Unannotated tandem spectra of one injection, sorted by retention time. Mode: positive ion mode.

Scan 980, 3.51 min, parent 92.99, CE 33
{"ms2": [[92.97, 100], [74.90, 1], [60.90, 2]]}

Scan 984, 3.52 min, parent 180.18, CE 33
{"ms2": [[163.03, 100], [162.10, 20], [160.86, 8], [151.15, 4], [148.07, 9], [134.99, 12], [134.05, 60], [133.11, 47], [132.18, 12]]}

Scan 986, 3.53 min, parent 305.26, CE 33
{"ms2": [[287.98, 5], [287.05, 100], [182.10, 9], [163.95, 9]]}

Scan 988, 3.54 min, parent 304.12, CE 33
{"ms2": [[286.88, 100], [199.02, 21]]}

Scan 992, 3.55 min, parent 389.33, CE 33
{"ms2": [[372.44, 41], [371.31, 75], [370.22, 5], [344.29, 10], [343.35, 14], [326.33, 21], [325.42, 44], [314.26, 32], [313.25, 100], [312.27, 6]]}

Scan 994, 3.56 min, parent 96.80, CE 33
{"ms2": [[96.81, 100], [81.09, 1], [78.97, 1], [74.08, 1], [68.95, 1]]}

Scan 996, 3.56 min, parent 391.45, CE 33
{"ms2": [[373.29, 19], [372.21, 100], [345.33, 4], [344.26, 17], [327.41, 9], [326.35, 42], [325.35, 7], [315.30, 13], [314.23, 75], [313.25, 30], [148.95, 7]]}

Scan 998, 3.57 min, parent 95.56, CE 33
{"ms2": [[96.03, 82], [94.90, 100]]}

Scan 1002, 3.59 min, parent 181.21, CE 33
{"ms2": [[136.03, 4], [135.01, 34], [133.95, 100], [133.00, 56]]}

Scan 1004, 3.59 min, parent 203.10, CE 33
{"ms2": [[185.21, 32], [184.60, 10], [176.01, 7], [160.07, 13], [159.10, 100]]}

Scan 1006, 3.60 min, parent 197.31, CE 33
{"ms2": [[183.13, 27], [181.04, 12], [180.08, 37], [179.06, 83], [178.16, 39], [176.61, 11], [168.10, 23], [167.01, 21], [165.17, 55], [164.13, 100], [163.10, 38], [152.02, 14], [149.96, 33], [99.98, 21]]}

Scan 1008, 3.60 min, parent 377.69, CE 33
{"ms2": [[360.42, 32], [359.35, 100], [358.44, 37], [345.40, 14], [344.25, 29], [333.34, 28], [332.42, 18], [331.35, 10], [329.22, 11], [319.30, 12], [317.59, 12], [315.43, 13], [313.20, 20], [227.21, 12]]}

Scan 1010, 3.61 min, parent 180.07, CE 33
{"ms2": [[161.87, 4], [135.06, 17], [134.08, 100], [133.08, 70], [132.14, 11]]}

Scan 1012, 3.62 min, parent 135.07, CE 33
{"ms2": [[135.02, 100], [88.96, 4]]}

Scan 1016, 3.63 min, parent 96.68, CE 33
{"ms2": [[96.98, 100], [95.92, 62]]}

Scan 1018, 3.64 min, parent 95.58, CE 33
{"ms2": [[95.92, 84], [94.91, 100]]}

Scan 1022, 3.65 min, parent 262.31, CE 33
{"ms2": [[244.23, 12], [201.19, 13], [200.10, 100]]}

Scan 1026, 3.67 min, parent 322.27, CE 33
{"ms2": [[305.26, 100]]}

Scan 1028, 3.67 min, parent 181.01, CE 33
{"ms2": [[162.94, 9], [162.02, 5], [134.94, 19], [133.98, 100], [132.90, 60], [132.02, 5]]}

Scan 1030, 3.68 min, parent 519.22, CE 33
{"ms2": [[501.15, 8], [357.08, 58], [341.31, 100], [339.17, 28], [327.11, 16], [323.25, 43], [321.16, 14], [291.25, 5], [217.10, 5]]}

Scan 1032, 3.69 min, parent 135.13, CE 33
{"ms2": [[135.07, 100], [88.92, 29]]}

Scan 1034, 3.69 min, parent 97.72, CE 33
{"ms2": [[97.91, 100], [68.96, 3], [54.93, 1]]}

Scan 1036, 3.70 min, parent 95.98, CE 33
{"ms2": [[95.95, 100], [94.97, 71]]}

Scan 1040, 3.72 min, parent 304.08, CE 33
{"ms2": [[286.83, 100], [285.42, 6], [217.99, 5], [200.13, 23], [199.08, 18]]}

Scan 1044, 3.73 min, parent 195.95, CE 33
{"ms2": [[181.76, 4], [179.14, 4], [178.08, 5], [177.18, 6], [163.92, 100], [163.00, 19]]}

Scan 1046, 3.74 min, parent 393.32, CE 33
{"ms2": [[375.38, 21], [333.39, 18], [303.24, 19], [280.22, 15], [273.23, 31], [261.78, 12], [260.91, 18], [231.20, 36], [213.07, 19], [203.12, 100], [201.21, 13], [185.11, 42], [149.93, 36], [148.98, 74]]}

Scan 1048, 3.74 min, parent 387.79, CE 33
{"ms2": [[371.27, 49], [370.34, 67], [369.37, 68], [368.56, 33], [359.20, 37], [355.36, 100], [343.33, 36], [342.31, 59], [341.35, 73], [323.35, 29], [274.02, 25], [225.38, 36], [219.11, 59], [181.10, 29]]}

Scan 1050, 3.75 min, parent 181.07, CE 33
{"ms2": [[163.05, 16], [162.01, 4], [135.04, 21], [134.01, 100], [133.10, 62], [132.22, 6]]}

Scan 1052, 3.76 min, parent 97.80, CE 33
{"ms2": [[97.98, 100], [69.01, 3]]}

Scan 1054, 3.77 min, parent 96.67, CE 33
{"ms2": [[96.94, 100], [68.98, 1]]}

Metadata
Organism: Nicotiana tabacum
Strain: White Burley
Material: leaf
Method: LC-MS positive ion mode, Thermo LTQ
Data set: M-CMV infected Nicotiana tabacum
